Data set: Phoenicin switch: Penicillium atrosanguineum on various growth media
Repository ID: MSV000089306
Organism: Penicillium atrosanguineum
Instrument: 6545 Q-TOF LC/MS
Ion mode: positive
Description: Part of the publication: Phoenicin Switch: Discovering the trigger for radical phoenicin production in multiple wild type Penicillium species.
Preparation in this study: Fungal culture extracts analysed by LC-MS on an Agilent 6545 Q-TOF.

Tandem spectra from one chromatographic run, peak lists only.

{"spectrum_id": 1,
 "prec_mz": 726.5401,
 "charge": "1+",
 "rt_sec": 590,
 "mass": [252.2325, 259.2411, 274.2493, 276.2668, 277.2502, 277.2675, 348.2862, 366.3005, 510.4662, 528.4744, 530.4884, 546.4854, 708.5409, 709.5371],
 "abundance": [26, 15, 8, 32, 10, 12, 8, 18, 29, 35, 9, 84, 100, 9]}

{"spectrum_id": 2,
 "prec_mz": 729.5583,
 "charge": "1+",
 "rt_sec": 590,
 "mass": [272.2602, 276.2665, 277.2679, 312.2552, 315.2718, 368.3061, 455.4252, 519.4962, 530.4877, 531.4935, 533.5090, 548.4995, 549.5046, 711.5594],
 "abundance": [6, 26, 6, 7, 6, 8, 4, 4, 12, 47, 7, 11, 55, 100]}

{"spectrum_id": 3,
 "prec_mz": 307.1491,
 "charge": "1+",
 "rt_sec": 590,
 "mass": [55.0522, 99.0780, 175.0391, 187.0386, 189.0530, 190.0205, 191.0321, 201.0579, 215.0697, 247.1318, 271.1321, 289.1426],
 "abundance": [2, 1, 11, 3, 7, 2, 3, 2, 1, 1, 11, 100]}

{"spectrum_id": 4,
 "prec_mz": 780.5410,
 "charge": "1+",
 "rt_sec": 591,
 "mass": [183.9245, 184.0719, 184.1120, 762.5448, 775.9167],
 "abundance": [2, 100, 1, 4, 2]}

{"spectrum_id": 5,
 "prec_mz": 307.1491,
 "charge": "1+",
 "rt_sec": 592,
 "mass": [55.0524, 57.0707, 163.0349, 175.0388, 187.0361, 191.0300, 193.0490, 201.0526, 261.1476, 271.1308, 288.9854, 289.1429, 289.6908],
 "abundance": [1, 1, 3, 17, 8, 1, 1, 7, 1, 18, 2, 100, 1]}

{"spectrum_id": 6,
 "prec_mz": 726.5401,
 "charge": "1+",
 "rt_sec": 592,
 "mass": [80.0521, 252.2328, 276.2682, 347.2378, 366.2927, 510.4677, 516.4841, 528.4736, 529.4778, 530.4882, 546.4846, 585.4886, 708.5385, 709.5483],
 "abundance": [19, 12, 55, 6, 8, 22, 12, 100, 6, 16, 93, 22, 98, 18]}

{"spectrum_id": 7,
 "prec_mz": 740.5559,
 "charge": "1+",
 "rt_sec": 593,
 "mass": [259.2409, 266.2435, 326.2545, 380.3152, 524.4748, 542.4908, 560.5028, 561.5038, 578.5156, 579.5173, 722.5570, 722.8450, 723.5566, 740.5662],
 "abundance": [2, 2, 1, 1, 3, 12, 45, 2, 4, 2, 100, 1, 5, 5]}

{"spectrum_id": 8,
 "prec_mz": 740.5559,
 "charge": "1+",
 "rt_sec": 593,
 "mass": [95.0836, 266.2453, 276.2698, 322.2691, 362.3017, 380.3134, 512.4849, 524.4795, 542.4915, 544.5105, 560.5032, 561.5046, 722.5555, 723.5624],
 "abundance": [5, 18, 17, 5, 10, 15, 5, 40, 54, 12, 84, 8, 100, 11]}

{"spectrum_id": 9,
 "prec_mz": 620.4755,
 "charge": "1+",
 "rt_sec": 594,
 "mass": [60.0438, 102.0690, 217.8972, 259.0879, 272.1352, 448.3414, 620.4839],
 "abundance": [14, 6, 4, 3, 18, 30, 100]}

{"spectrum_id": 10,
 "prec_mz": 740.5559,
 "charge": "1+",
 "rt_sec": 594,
 "mass": [259.2408, 266.2471, 276.2683, 277.2562, 380.3137, 512.4819, 524.4792, 530.4849, 542.4901, 543.4974, 544.5091, 560.5015, 722.5547, 723.5607],
 "abundance": [12, 12, 17, 6, 11, 5, 21, 6, 50, 9, 11, 83, 100, 6]}

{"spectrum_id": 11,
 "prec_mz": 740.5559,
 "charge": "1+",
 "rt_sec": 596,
 "mass": [83.0832, 259.2466, 276.2682, 280.2547, 294.2762, 362.3018, 380.3156, 524.4835, 530.4888, 542.4903, 543.4943, 560.4999, 722.5543, 723.5513],
 "abundance": [8, 14, 19, 7, 7, 7, 11, 20, 14, 56, 9, 100, 88, 15]}

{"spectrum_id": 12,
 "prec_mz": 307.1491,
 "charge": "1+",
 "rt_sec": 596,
 "mass": [109.0999, 113.0932, 174.1902, 175.0388, 179.0682, 187.0401, 189.0549, 191.0322, 201.0534, 215.1409, 271.1320, 288.0871, 289.1433, 290.2735],
 "abundance": [3, 2, 2, 32, 2, 7, 5, 4, 4, 2, 14, 2, 100, 2]}

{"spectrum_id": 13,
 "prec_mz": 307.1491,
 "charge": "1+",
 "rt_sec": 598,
 "mass": [55.0536, 91.0529, 175.0390, 175.1492, 187.0371, 189.0526, 193.0482, 201.0579, 261.1473, 271.1304, 287.1257, 289.1426, 289.2201, 290.1436],
 "abundance": [2, 2, 12, 1, 5, 7, 2, 4, 1, 13, 1, 100, 1, 2]}

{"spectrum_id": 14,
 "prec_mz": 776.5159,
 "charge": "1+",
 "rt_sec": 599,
 "mass": [125.1286, 156.1106, 203.1805, 318.2382, 324.1098, 463.3011, 468.2820, 478.3065, 506.3066, 568.4709, 586.4763, 730.5210, 731.5204, 776.5264],
 "abundance": [2, 2, 2, 2, 2, 23, 2, 3, 4, 2, 2, 55, 5, 100]}

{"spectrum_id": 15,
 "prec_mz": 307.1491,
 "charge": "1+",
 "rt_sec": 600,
 "mass": [55.0545, 117.0704, 163.0421, 175.0377, 187.0378, 190.0254, 191.0363, 201.0486, 215.0698, 245.1149, 261.1473, 271.1327, 289.1426, 290.1470],
 "abundance": [4, 2, 1, 15, 3, 1, 2, 1, 3, 2, 2, 21, 100, 3]}

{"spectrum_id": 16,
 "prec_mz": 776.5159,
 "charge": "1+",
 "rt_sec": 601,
 "mass": [97.0996, 102.0903, 175.1493, 299.1254, 318.2449, 366.2994, 463.3067, 506.3082, 549.3199, 644.4043, 730.5187, 731.5311, 758.5193, 776.5267],
 "abundance": [6, 6, 4, 7, 5, 7, 18, 5, 5, 4, 94, 9, 4, 100]}

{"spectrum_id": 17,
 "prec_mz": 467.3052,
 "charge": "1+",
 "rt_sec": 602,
 "mass": [145.0977, 150.0643, 189.1260, 357.2549, 423.3156, 437.2933, 449.2992, 467.3116],
 "abundance": [14, 14, 8, 4, 14, 4, 10, 100]}

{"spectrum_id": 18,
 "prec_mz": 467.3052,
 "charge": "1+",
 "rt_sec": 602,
 "mass": [124.0023, 135.0806, 186.2214, 399.3885],
 "abundance": [12, 23, 100, 16]}

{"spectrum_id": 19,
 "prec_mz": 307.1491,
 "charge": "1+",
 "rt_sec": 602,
 "mass": [67.0533, 143.0855, 173.0233, 175.0390, 175.1677, 187.0358, 189.0547, 193.0488, 201.0535, 203.1380, 205.0835, 261.1508, 271.1320, 289.1436],
 "abundance": [1, 1, 1, 15, 2, 3, 2, 4, 4, 3, 1, 2, 11, 100]}

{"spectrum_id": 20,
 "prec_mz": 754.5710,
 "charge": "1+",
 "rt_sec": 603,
 "mass": [259.2404, 276.2677, 280.2625, 376.3211, 394.3311, 510.5002, 538.4973, 556.5078, 557.5049, 558.5239, 574.5192, 575.5179, 736.5718, 737.5737],
 "abundance": [8, 14, 13, 7, 11, 4, 15, 41, 3, 5, 72, 4, 100, 7]}

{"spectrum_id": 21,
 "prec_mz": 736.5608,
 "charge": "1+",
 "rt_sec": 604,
 "mass": [95.0854, 259.2413, 276.2671, 280.2603, 356.2940, 366.2924, 394.3269, 395.3359, 456.3321, 538.4962, 556.5087, 557.5127, 558.5194, 574.5151],
 "abundance": [16, 30, 18, 23, 11, 11, 33, 12, 11, 34, 100, 12, 27, 18]}

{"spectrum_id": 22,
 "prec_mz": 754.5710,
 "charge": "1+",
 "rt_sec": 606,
 "mass": [259.2414, 276.2676, 277.2510, 280.2628, 376.3212, 394.3322, 456.3260, 538.4952, 539.4974, 556.5076, 558.5253, 574.5178, 736.5707, 737.5654],
 "abundance": [16, 19, 6, 17, 8, 10, 7, 18, 7, 39, 9, 85, 100, 13]}

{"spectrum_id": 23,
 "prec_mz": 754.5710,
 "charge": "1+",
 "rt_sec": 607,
 "mass": [203.1782, 276.2667, 280.2606, 362.3018, 376.3173, 394.3327, 538.4965, 556.5087, 557.5159, 558.5190, 574.5165, 575.5240, 736.5721, 737.5688],
 "abundance": [4, 13, 8, 5, 9, 15, 25, 62, 4, 8, 92, 8, 100, 8]}

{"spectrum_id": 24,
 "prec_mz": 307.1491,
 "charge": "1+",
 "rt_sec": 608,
 "mass": [55.0546, 123.0802, 175.0375, 177.0526, 187.0368, 189.0548, 191.0328, 193.0491, 201.0532, 203.0677, 215.0676, 261.1433, 271.1313, 289.1434],
 "abundance": [2, 2, 16, 1, 7, 2, 2, 1, 5, 2, 2, 1, 12, 100]}

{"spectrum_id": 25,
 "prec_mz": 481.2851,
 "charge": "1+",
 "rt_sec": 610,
 "mass": [143.0856, 149.0549, 173.1335, 201.0827, 214.0625, 235.1114, 301.1437, 325.2129, 355.2254, 356.2160, 393.2773, 463.2851, 478.5776, 481.2904],
 "abundance": [4, 12, 4, 3, 4, 3, 5, 15, 100, 3, 3, 8, 3, 22]}

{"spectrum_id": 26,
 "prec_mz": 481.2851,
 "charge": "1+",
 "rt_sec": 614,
 "mass": [69.0710, 81.0702, 135.0811, 149.0560, 301.1388, 324.1244, 325.1758, 325.2130, 355.2232, 355.7075, 355.9023, 453.3030, 463.2924, 481.2875],
 "abundance": [2, 4, 6, 9, 6, 5, 6, 17, 100, 3, 3, 6, 3, 31]}

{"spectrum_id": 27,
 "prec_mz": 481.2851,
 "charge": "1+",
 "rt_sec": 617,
 "mass": [81.0693, 83.0829, 93.0658, 109.1000, 121.1024, 133.0250, 166.0612, 167.0666, 225.1298, 355.2244, 355.4209, 369.2557, 463.2706, 481.2915],
 "abundance": [5, 7, 6, 6, 12, 4, 5, 6, 6, 100, 4, 4, 6, 14]}

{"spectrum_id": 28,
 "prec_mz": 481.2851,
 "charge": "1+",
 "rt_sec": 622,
 "mass": [44.0484, 203.1364, 282.1243, 325.2189, 355.2233, 355.6680, 432.6781, 463.2848],
 "abundance": [12, 4, 23, 14, 100, 5, 6, 4]}

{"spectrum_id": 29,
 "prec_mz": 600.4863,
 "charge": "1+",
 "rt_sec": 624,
 "mass": [142.0949, 171.1021, 307.1534, 318.2450, 319.2322, 363.3472, 539.3295, 554.3415, 600.4943],
 "abundance": [10, 38, 20, 11, 13, 10, 18, 3, 100]}

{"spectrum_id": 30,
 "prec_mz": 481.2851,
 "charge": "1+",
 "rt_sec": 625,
 "mass": [325.2153, 355.2237, 453.2964, 463.2922, 481.2918],
 "abundance": [1, 16, 2, 1, 100]}

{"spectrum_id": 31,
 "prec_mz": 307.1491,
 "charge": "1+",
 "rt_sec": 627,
 "mass": [69.0709, 109.1018, 157.0276, 175.0388, 187.0391, 188.0438, 189.0547, 191.1425, 201.0550, 219.0635, 271.1314, 289.1423, 289.2145, 290.1438],
 "abundance": [2, 2, 2, 14, 7, 2, 2, 3, 7, 3, 12, 100, 2, 4]}

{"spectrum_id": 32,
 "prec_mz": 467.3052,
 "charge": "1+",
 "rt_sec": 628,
 "mass": [107.0448, 166.0623, 186.2200, 424.3261, 431.2953, 467.3114],
 "abundance": [4, 4, 19, 2, 1, 100]}

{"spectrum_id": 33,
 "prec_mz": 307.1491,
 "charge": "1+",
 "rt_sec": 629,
 "mass": [55.0546, 57.0383, 171.0454, 175.0381, 187.0382, 189.0547, 201.0476, 205.0474, 215.0700, 261.1422, 271.1326, 289.1429],
 "abundance": [1, 2, 1, 11, 6, 4, 2, 2, 1, 1, 20, 100]}

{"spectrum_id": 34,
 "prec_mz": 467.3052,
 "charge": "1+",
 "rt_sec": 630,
 "mass": [135.1203, 186.2185, 414.2700, 465.1395],
 "abundance": [28, 87, 100, 33]}

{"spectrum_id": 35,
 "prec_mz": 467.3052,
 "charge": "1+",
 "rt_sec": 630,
 "mass": [107.0449, 186.2191, 423.2885],
 "abundance": [13, 100, 33]}

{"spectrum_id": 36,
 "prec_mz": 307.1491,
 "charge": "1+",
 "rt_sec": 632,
 "mass": [57.0680, 93.0690, 147.1154, 173.1293, 175.0399, 187.0360, 191.0365, 201.0546, 203.1413, 205.0523, 215.0700, 261.1505, 271.1328, 289.1425],
 "abundance": [1, 1, 2, 3, 17, 3, 3, 11, 2, 1, 2, 6, 13, 100]}

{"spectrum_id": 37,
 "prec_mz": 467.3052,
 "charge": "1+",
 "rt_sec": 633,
 "mass": [107.0462, 163.0823, 163.1010, 186.2206, 225.1244, 407.2518, 449.2958],
 "abundance": [15, 34, 7, 100, 13, 19, 31]}

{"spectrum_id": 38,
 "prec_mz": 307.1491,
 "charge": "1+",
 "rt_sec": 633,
 "mass": [161.1163, 189.0546, 191.0367, 193.0482, 243.1313, 271.1283, 289.1081, 289.1425, 289.8375, 290.1379, 307.1523],
 "abundance": [2, 4, 1, 11, 2, 5, 2, 100, 1, 3, 78]}

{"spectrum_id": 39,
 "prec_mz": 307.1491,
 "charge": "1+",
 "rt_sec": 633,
 "mass": [55.0523, 149.0204, 161.0593, 173.0215, 175.0385, 187.0399, 193.0488, 201.0529, 203.0719, 271.1313, 289.1432, 290.1441],
 "abundance": [2, 3, 1, 2, 19, 4, 1, 3, 3, 17, 100, 3]}

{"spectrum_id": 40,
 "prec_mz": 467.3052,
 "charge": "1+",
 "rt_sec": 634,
 "mass": [87.0449, 150.0644, 166.0583, 186.2187, 205.1955, 362.1366, 365.0892, 449.2881, 452.1193, 465.1385, 467.3101],
 "abundance": [8, 10, 7, 23, 11, 2, 14, 12, 1, 2, 100]}

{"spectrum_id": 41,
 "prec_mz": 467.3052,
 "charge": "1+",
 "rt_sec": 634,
 "mass": [41.0373, 130.1580, 130.1696, 133.1024, 166.0596, 175.1494, 186.2189, 343.2086],
 "abundance": [17, 19, 21, 8, 42, 5, 100, 23]}

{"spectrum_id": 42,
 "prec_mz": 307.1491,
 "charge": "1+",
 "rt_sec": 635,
 "mass": [161.0943, 163.0745, 175.0383, 187.0388, 189.0545, 191.0682, 201.0490, 271.1313, 272.1353, 289.1429, 290.0381],
 "abundance": [1, 2, 18, 5, 3, 2, 3, 18, 3, 100, 2]}

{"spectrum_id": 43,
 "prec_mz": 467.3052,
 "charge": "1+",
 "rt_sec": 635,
 "mass": [92.9955, 137.0180, 169.1212, 186.2196, 199.1514, 215.0699, 220.8099, 361.3683, 417.4438, 423.3305, 437.2962, 449.3042, 449.3394, 467.3104],
 "abundance": [7, 5, 17, 7, 15, 6, 3, 3, 2, 4, 13, 17, 2, 100]}

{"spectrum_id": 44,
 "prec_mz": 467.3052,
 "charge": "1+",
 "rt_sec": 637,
 "mass": [69.0682, 88.0738, 135.1142, 149.0542, 150.0602, 186.2202, 247.2405, 423.3226, 449.2952],
 "abundance": [26, 3, 13, 18, 34, 100, 13, 15, 8]}

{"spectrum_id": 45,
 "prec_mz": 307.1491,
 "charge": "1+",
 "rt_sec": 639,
 "mass": [55.0547, 69.0680, 97.1002, 175.0380, 177.0177, 179.0311, 189.0547, 201.0546, 207.0624, 215.0699, 253.1173, 261.1478, 271.1320, 289.1429],
 "abundance": [5, 3, 2, 12, 3, 2, 5, 6, 2, 3, 2, 2, 11, 100]}

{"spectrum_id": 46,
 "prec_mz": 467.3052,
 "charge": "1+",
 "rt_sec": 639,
 "mass": [150.0645, 166.0594, 186.2226, 450.3087, 467.3091],
 "abundance": [13, 7, 4, 15, 100]}

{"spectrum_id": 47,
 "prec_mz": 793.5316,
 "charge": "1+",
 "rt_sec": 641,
 "mass": [121.1003, 361.2690, 483.2924, 493.3199, 511.1574, 511.2933, 537.3032, 537.8137, 538.3108, 563.3333, 617.5117, 617.7349, 659.5255, 793.5419],
 "abundance": [3, 3, 2, 7, 2, 25, 34, 2, 4, 2, 14, 2, 3, 100]}

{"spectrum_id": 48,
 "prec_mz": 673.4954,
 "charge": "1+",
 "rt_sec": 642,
 "mass": [60.0431, 88.0753, 101.0694, 586.4398, 673.5042],
 "abundance": [15, 100, 4, 37, 69]}

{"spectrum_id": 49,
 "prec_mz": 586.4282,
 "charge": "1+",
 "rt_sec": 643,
 "mass": [474.3159, 530.3740, 530.5421],
 "abundance": [19, 100, 4]}

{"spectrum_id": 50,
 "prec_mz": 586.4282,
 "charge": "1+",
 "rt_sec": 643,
 "mass": [165.1247, 418.2535, 474.3096, 530.3755, 530.5119, 530.6877, 531.3730, 586.4335],
 "abundance": [15, 11, 58, 100, 2, 7, 11, 99]}

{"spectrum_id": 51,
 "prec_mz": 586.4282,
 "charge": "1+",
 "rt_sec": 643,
 "mass": [60.0475, 128.0841, 250.0631, 268.1363, 306.1238, 324.2098, 362.1880, 362.7949, 363.1871, 418.2495, 419.6826, 472.1944, 474.3095, 475.3163],
 "abundance": [6, 6, 8, 10, 14, 1, 42, 4, 6, 91, 2, 3, 100, 3]}

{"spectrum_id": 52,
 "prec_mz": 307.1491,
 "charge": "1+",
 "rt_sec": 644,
 "mass": [55.0533, 59.0508, 175.0394, 187.0369, 191.0324, 193.0480, 201.0531, 203.0674, 215.0649, 271.1327, 289.1443],
 "abundance": [5, 2, 18, 5, 3, 5, 2, 2, 4, 19, 100]}

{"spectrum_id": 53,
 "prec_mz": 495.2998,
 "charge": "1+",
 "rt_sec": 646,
 "mass": [69.0667, 178.0613, 241.1955, 392.3058, 437.2023, 447.2686, 449.3037],
 "abundance": [23, 40, 54, 20, 20, 17, 100]}

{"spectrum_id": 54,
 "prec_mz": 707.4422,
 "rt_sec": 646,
 "mass": [60.0435, 101.0699, 102.0895, 551.3397],
 "abundance": [6, 100, 15, 1]}

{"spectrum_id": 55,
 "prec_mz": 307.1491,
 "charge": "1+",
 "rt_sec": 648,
 "mass": [107.0448, 121.1022, 165.0535, 175.0367, 187.0736, 189.0534, 193.0485, 205.0510, 215.0700, 261.1479, 265.1675, 271.1329, 289.1431, 290.1440],
 "abundance": [4, 4, 2, 15, 2, 5, 3, 3, 3, 7, 3, 10, 100, 2]}

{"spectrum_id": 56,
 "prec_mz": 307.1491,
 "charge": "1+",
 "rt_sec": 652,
 "mass": [55.0188, 173.0198, 175.0367, 187.0401, 201.0533, 205.0472, 261.1476, 271.1376, 289.0940, 289.1428, 289.2498, 289.8085],
 "abundance": [2, 3, 26, 22, 11, 2, 5, 10, 3, 100, 2, 2]}

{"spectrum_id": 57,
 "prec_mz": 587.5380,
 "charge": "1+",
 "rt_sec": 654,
 "mass": [101.0729, 102.0895, 351.1194, 409.3019, 585.0825],
 "abundance": [55, 90, 63, 88, 100]}

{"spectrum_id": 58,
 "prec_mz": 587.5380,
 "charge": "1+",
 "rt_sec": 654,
 "mass": [101.0695, 111.0034, 314.2745, 487.3943, 587.5460],
 "abundance": [4, 2, 1, 3, 100]}

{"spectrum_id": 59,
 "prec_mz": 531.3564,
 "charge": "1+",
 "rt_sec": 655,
 "mass": [67.0529, 69.0679, 79.0531, 81.0694, 83.0836, 93.0689, 109.0997, 139.0357, 175.1492, 177.1265, 195.0994, 251.0101, 337.2706, 419.2440],
 "abundance": [64, 100, 12, 33, 54, 13, 19, 26, 18, 26, 32, 22, 23, 16]}

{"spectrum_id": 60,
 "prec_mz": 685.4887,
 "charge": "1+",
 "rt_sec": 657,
 "mass": [102.0902, 682.0255, 682.0706, 683.6694],
 "abundance": [100, 47, 47, 22]}

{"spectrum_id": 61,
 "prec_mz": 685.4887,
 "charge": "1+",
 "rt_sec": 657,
 "mass": [60.0433, 89.0794, 375.2105, 531.3712, 545.3860, 571.4014, 617.4003, 663.6937, 667.4462],
 "abundance": [100, 46, 28, 11, 94, 29, 32, 53, 61]}

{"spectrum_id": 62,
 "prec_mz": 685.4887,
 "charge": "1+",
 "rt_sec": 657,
 "mass": [131.0824, 249.1468, 283.1931, 291.1553, 317.2096, 337.2743, 349.2325, 405.2611, 531.3699, 532.3697, 545.3723, 571.3969, 585.4064, 685.4893],
 "abundance": [22, 27, 25, 31, 30, 54, 100, 55, 40, 39, 38, 41, 60, 88]}

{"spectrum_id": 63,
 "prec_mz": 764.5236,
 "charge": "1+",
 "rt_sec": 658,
 "mass": [59.0591, 60.0435, 101.0702, 102.0907],
 "abundance": [1, 38, 23, 100]}

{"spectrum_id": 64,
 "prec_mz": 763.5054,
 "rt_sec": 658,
 "mass": [59.0594, 60.0436, 101.0703, 102.0906],
 "abundance": [5, 18, 100, 17]}

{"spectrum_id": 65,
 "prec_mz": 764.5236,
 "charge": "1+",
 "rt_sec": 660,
 "mass": [60.0436, 101.0703, 102.0909],
 "abundance": [42, 22, 100]}

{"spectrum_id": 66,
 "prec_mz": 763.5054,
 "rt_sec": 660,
 "mass": [59.0595, 60.0435, 101.0704, 102.0909],
 "abundance": [6, 17, 100, 17]}

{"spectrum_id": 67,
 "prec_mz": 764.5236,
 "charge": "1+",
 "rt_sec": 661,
 "mass": [59.0595, 60.0437, 101.0703, 102.0911],
 "abundance": [1, 41, 28, 100]}

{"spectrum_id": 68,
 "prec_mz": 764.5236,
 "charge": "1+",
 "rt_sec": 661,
 "mass": [59.0595, 60.0440, 101.0704, 102.0909],
 "abundance": [5, 100, 19, 18]}

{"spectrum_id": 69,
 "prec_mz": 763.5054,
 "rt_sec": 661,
 "mass": [59.0595, 60.0438, 101.0705, 102.0911, 763.5164],
 "abundance": [3, 12, 100, 26, 33]}

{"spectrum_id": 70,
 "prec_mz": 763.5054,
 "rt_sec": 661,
 "mass": [59.0600, 60.0438, 101.0705, 102.0910],
 "abundance": [5, 15, 100, 14]}

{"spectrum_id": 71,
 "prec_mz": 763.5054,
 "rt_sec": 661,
 "mass": [59.0597, 60.0438, 101.0705, 102.0909],
 "abundance": [24, 39, 100, 6]}

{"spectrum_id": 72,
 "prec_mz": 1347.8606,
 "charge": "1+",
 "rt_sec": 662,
 "mass": [458.0774, 625.4550, 685.3604, 685.4346, 686.4360],
 "abundance": [7, 9, 11, 100, 18]}

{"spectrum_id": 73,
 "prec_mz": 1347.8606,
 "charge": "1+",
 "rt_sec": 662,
 "mass": [685.4355, 685.6124, 685.7765, 686.1644, 686.4305, 686.4905, 687.0701, 702.2089, 1345.3926, 1347.8789],
 "abundance": [52, 1, 1, 1, 5, 2, 1, 1, 1, 100]}

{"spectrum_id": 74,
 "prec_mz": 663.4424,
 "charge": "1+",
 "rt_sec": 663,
 "mass": [57.0680, 133.0959, 495.2640, 495.6667, 496.2639, 551.3298, 604.2195, 607.3912, 607.5464, 607.7263, 607.8610, 608.1082, 608.3981, 645.4500],
 "abundance": [8, 3, 22, 2, 10, 63, 4, 100, 2, 1, 2, 2, 16, 2]}

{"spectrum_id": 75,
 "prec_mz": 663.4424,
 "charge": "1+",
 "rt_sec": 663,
 "mass": [41.0370, 57.0703, 147.1166, 327.0781, 327.1418, 351.2107, 383.1395, 415.8820, 439.2019, 440.2039, 495.2628, 496.2648, 551.3276, 607.3900],
 "abundance": [2, 5, 3, 2, 5, 2, 12, 2, 39, 4, 100, 5, 30, 7]}

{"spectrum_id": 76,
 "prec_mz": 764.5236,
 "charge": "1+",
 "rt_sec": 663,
 "mass": [60.0437, 101.0702, 102.0910, 103.0942],
 "abundance": [36, 33, 100, 1]}

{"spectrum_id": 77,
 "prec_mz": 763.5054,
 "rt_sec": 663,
 "mass": [59.0603, 60.0438, 101.0703, 102.0907, 763.5165],
 "abundance": [2, 6, 100, 16, 25]}

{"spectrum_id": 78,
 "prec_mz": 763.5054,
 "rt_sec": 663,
 "mass": [59.0597, 60.0437, 101.0705, 102.0908],
 "abundance": [5, 12, 100, 11]}

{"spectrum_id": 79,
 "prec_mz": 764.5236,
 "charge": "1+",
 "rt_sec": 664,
 "mass": [59.0598, 60.0434, 101.0701, 102.0905],
 "abundance": [5, 100, 52, 99]}

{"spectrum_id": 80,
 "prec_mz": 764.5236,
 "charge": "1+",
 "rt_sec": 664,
 "mass": [59.0593, 60.0435, 101.0700, 102.0903],
 "abundance": [9, 100, 30, 21]}

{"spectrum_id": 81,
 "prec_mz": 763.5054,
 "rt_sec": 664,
 "mass": [59.0599, 60.0434, 101.0701, 102.0905],
 "abundance": [6, 8, 100, 19]}

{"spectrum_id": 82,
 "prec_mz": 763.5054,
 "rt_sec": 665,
 "mass": [59.0592, 60.0433, 101.0701, 102.0905],
 "abundance": [6, 14, 100, 11]}

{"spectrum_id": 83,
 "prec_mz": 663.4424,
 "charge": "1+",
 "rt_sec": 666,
 "mass": [102.0899, 133.1008, 161.1325, 439.2126, 495.2641, 537.3689, 551.3248, 564.3206, 607.3908, 607.6828, 607.7850, 608.0833, 608.3877, 608.5777],
 "abundance": [24, 12, 4, 12, 13, 2, 51, 4, 100, 9, 3, 3, 5, 5]}

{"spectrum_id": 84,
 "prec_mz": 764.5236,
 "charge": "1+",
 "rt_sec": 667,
 "mass": [59.0595, 60.0436, 101.0704, 102.0904],
 "abundance": [10, 100, 19, 22]}

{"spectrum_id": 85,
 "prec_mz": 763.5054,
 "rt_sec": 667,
 "mass": [59.0589, 60.0434, 101.0702, 102.0905, 763.5162],
 "abundance": [4, 6, 100, 14, 17]}

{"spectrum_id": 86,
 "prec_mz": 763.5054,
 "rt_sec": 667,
 "mass": [59.0594, 60.0437, 101.0702, 102.0907],
 "abundance": [9, 19, 100, 13]}

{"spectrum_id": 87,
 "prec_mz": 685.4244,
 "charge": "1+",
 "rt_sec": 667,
 "mass": [60.0432, 300.2865, 666.6339, 667.6572, 685.4340],
 "abundance": [8, 8, 3, 3, 100]}

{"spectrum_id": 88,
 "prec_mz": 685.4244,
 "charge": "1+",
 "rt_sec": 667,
 "mass": [60.0433, 264.2680, 270.2799, 282.2814, 639.4409, 648.6267, 649.6455, 666.6364, 667.3012, 667.3655, 667.6423, 667.9102, 685.4327],
 "abundance": [19, 3, 3, 5, 5, 5, 8, 22, 2, 3, 41, 1, 100]}

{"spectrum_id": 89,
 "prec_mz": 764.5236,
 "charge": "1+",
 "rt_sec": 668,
 "mass": [60.0438, 101.0702, 102.0906, 663.4595, 764.5306],
 "abundance": [61, 38, 100, 1, 22]}

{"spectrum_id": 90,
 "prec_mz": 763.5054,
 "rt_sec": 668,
 "mass": [59.0592, 60.0435, 101.0700, 102.0905, 763.5159],
 "abundance": [4, 10, 100, 19, 18]}

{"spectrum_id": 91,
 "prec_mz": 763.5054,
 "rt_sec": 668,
 "mass": [59.0592, 60.0435, 101.0703, 102.0913, 763.5079],
 "abundance": [5, 19, 100, 14, 2]}
